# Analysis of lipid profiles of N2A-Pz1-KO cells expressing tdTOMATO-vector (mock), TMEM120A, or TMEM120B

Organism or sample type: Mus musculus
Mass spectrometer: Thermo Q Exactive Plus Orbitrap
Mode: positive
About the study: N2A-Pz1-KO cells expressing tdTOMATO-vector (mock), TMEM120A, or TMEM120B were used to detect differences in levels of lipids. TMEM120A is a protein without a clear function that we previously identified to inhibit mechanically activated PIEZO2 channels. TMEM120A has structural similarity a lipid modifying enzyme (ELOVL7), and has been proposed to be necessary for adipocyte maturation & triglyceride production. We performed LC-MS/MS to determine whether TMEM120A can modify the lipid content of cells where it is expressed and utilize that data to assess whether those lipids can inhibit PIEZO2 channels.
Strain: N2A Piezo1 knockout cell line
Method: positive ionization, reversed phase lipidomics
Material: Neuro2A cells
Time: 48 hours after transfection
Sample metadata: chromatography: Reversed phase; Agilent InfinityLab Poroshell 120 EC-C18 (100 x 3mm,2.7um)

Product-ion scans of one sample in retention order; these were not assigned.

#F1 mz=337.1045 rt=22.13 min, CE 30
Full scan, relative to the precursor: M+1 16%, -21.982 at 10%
mz,intensity
59.0670,4
97.0348,5
114.0694,4
139.9303,4
250.9585,4
337.1037,100

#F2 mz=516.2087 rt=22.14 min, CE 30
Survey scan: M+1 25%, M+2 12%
mz,intensity
50.5647,24
72.8531,100
74.6556,29
86.9160,28
88.1127,41
97.0360,50
108.3735,26
108.7537,31
109.5452,29
128.5678,33
145.7514,25

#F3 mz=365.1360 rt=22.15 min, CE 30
mz,intensity
76.9052,4
79.9858,5
97.0356,6
185.0415,22
203.0525,58
240.2322,7
247.1834,5
262.2117,8
270.2585,5
307.2717,7
347.0927,5
365.1371,100

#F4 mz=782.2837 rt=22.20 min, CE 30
mz,intensity
72.9175,100
86.0969,32
97.0352,37
146.9816,56
190.2074,32
290.6852,33
311.9121,35
398.9264,29
422.2366,33
726.1658,34

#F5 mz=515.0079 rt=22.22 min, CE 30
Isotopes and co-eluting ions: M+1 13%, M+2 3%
mz,intensity
74.9567,5
97.0345,6
97.0398,7
104.9925,100
186.9950,97
199.8120,6
220.2601,5
268.9982,69
309.2310,5

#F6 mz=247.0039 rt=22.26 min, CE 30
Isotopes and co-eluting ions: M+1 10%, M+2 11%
mz,intensity
82.9455,8
97.0361,3
104.9926,100
164.9199,24
205.0029,2
205.9877,3
215.0887,3
247.0029,3

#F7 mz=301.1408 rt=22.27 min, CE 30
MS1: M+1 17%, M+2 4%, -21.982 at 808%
mz,intensity
73.0449,2
97.0382,4
101.0597,3
245.0776,4
301.1400,100

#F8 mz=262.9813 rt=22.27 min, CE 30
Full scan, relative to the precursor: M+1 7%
mz,intensity
97.0366,3
101.0085,3
104.0968,1
104.9926,100
119.0191,9
136.1738,2
137.0291,2
161.0290,8
161.0652,8
167.1455,2
169.0325,2
179.0397,3
180.8952,2
180.9773,2
203.0771,2
262.9820,4

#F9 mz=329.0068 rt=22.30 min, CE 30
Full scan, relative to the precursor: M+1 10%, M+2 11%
mz,intensity
97.0391,7
98.9847,5
104.9926,100
164.9202,24
229.1045,3
246.9231,7
247.0036,46

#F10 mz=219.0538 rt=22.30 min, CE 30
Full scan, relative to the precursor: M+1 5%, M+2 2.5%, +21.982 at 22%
mz,intensity
98.9757,100
116.9860,70
134.9963,35
140.0013,3
153.0069,2
158.0126,2
158.9966,1
159.0323,1
177.0067,12
177.0428,7
195.0177,4
195.0532,1
219.0561,3

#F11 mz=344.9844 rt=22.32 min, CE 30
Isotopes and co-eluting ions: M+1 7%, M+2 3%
mz,intensity
97.0351,3
104.9926,100
180.8951,2
180.9776,4
198.9886,3
262.9811,65
270.2421,2
344.9860,3

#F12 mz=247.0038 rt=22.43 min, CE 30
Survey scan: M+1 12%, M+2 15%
mz,intensity
97.0380,1
104.9926,100
164.9198,8
187.9771,2
205.0034,3
205.9869,4
215.0885,1
247.0040,3
